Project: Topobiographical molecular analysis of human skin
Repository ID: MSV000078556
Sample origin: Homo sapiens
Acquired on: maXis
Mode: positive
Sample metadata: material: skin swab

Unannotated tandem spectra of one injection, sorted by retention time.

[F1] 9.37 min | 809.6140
809.612:100 807.674:8 807.550:6 806.674:17 802.100:9 801.594:6 801.091:12 504.348:6 500.341:5 499.339:11 445.332:9 371.241:7 291.207:8 282.247:5 281.247:14 233.170:9 231.197:12 231.093:5 175.134:5 173.154:23 117.090:12 115.112:7

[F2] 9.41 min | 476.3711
474.366:8 473.361:6 435.373:9 411.318:9 363.154:7 338.316:21 337.309:64 312.298:7 298.284:7 277.146:9 266.285:9 265.173:7 244.230:9 235.091:8 178.095:9 177.092:100 176.977:9 176.172:7 123.044:5 107.081:8 106.036:12 105.033:24

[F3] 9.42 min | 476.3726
340.322:6 338.311:24 337.308:100 337.124:7 297.278:6 278.147:8 237.230:6 216.195:8 205.123:7 204.188:8 200.145:7 195.144:7 195.098:6 193.155:8 178.100:10 177.089:71 141.115:7 123.049:8 111.085:7 105.034:16 97.014:7 91.104:8

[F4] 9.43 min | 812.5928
812.591:75 810.619:49 810.116:100 809.909:8 809.613:77 802.623:5 801.103:6 743.569:8 737.499:8 601.434:6 582.413:6 435.305:5 366.132:7 365.137:7 289.238:8 269.725:5 233.173:7 217.189:5 175.133:8 173.153:31 119.096:5 115.113:16

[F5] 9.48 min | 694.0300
694.031:100 692.510:21 691.490:24 688.531:14 685.519:19 685.019:34 680.448:20 679.449:15 661.432:16 623.375:16 605.379:18 567.318:28 495.253:15 445.316:19 256.243:16 255.234:48 231.196:21 211.134:15 209.122:15 175.130:15 174.161:13 173.149:22

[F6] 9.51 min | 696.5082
696.512:59 694.671:5 694.531:43 694.123:9 694.033:56 693.529:100 692.610:11 687.991:6 686.520:6 685.517:10 685.002:7 680.450:5 485.342:5 472.839:5 256.236:10 255.236:11 233.175:6 231.196:8 175.132:8 173.154:9 141.115:7 115.113:11

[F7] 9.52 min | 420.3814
420.382:100 417.215:8 391.375:6 390.373:33 377.267:8 338.104:8 337.103:8 264.268:15 262.254:7 255.243:8 224.121:10 205.110:8 184.211:8 171.139:8 171.104:9 149.020:8 134.101:8 120.083:8

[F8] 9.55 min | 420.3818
420.382:100 404.394:6 401.224:10 391.371:15 390.374:61 362.131:6 361.242:6 355.180:6 306.311:6 277.067:8 264.268:6 255.224:6 197.971:6 195.125:6 177.107:6 171.137:11 162.127:6 156.132:8 139.107:7 135.116:8 107.967:6 93.062:6

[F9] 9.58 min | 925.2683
923.003:44 922.010:100 790.985:9 789.993:16 677.973:24 565.965:13 545.958:9 445.119:16 433.936:9 430.094:7 429.083:9 373.103:7 371.106:25 362.033:6 359.021:6 355.070:10 321.927:15 319.933:6 299.061:6 254.964:7 248.916:6 225.044:10

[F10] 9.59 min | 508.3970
337.121:9 325.309:29 312.298:26 311.296:100 310.323:7 300.293:10 282.279:20 272.261:12 254.245:13 253.219:8 251.209:7 244.214:9 179.116:7 164.080:12 163.075:73 150.065:13 149.059:13 123.118:7 111.085:7 109.105:7 105.032:24 97.107:7

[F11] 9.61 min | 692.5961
692.600:60 686.011:14 685.517:14 685.013:19 530.297:7 445.344:6 393.205:7 336.759:7 307.258:7 299.270:6 298.737:9 270.222:12 256.241:14 255.231:100 243.939:6 233.181:18 231.198:13 173.158:23 141.112:11 118.096:7 117.091:11 115.112:25

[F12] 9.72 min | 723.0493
723.052:100 720.615:18 720.531:8 719.821:7 719.620:18 411.370:9 357.793:8 337.106:9 336.770:7 299.235:8 282.253:10 281.242:22 255.176:7 239.191:7 231.191:12 219.213:9 173.155:18 141.112:11 139.079:7 133.083:7 115.114:10 101.065:8

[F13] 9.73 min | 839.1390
839.139:100 836.929:23 836.725:14 836.537:16 835.871:16 551.502:22 515.786:16 473.314:17 467.238:14 389.130:14 363.252:14 329.252:14 269.246:28 245.225:14 233.172:19 216.919:14 175.136:14 173.155:25 141.119:13 119.156:15 117.088:13 116.118:14

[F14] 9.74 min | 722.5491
722.551:100 720.624:6 720.528:6 719.628:8 719.559:5 719.508:5 718.612:6 716.505:4 715.579:7 715.034:5 714.542:6 714.037:7 298.734:8 282.247:10 281.252:10 243.177:6 233.171:5 231.188:5 178.141:4 173.153:13 117.091:9 116.115:4

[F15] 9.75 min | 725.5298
725.531:93 723.560:61 723.053:100 722.648:6 722.553:59 721.543:4 716.499:6 714.537:8 714.036:10 311.216:5 289.237:5 233.176:6 175.134:5 174.158:5 173.153:19 117.092:5 115.112:11

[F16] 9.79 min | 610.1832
610.178:95 591.560:11 590.549:33 579.119:13 577.125:13 419.989:11 400.991:13 358.070:11 357.068:12 356.070:64 355.071:100 300.062:11 299.063:36 281.051:12 268.986:13 266.998:30 262.251:23 249.177:11 239.094:23 221.079:12 149.045:16 147.069:16

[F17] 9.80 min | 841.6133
841.614:64 839.785:8 839.629:51 839.545:13 839.138:100 839.042:8 838.635:39 830.124:9 420.788:9 338.103:8 337.112:9 299.242:8 270.252:14 269.245:13 241.189:9 175.135:13 174.161:12 173.151:11 137.095:8 118.098:9 117.091:16 115.112:12

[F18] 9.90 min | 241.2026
241.204:100 226.943:5 224.175:5 197.909:5 189.954:5 141.112:5 123.117:5 106.036:5 105.033:5
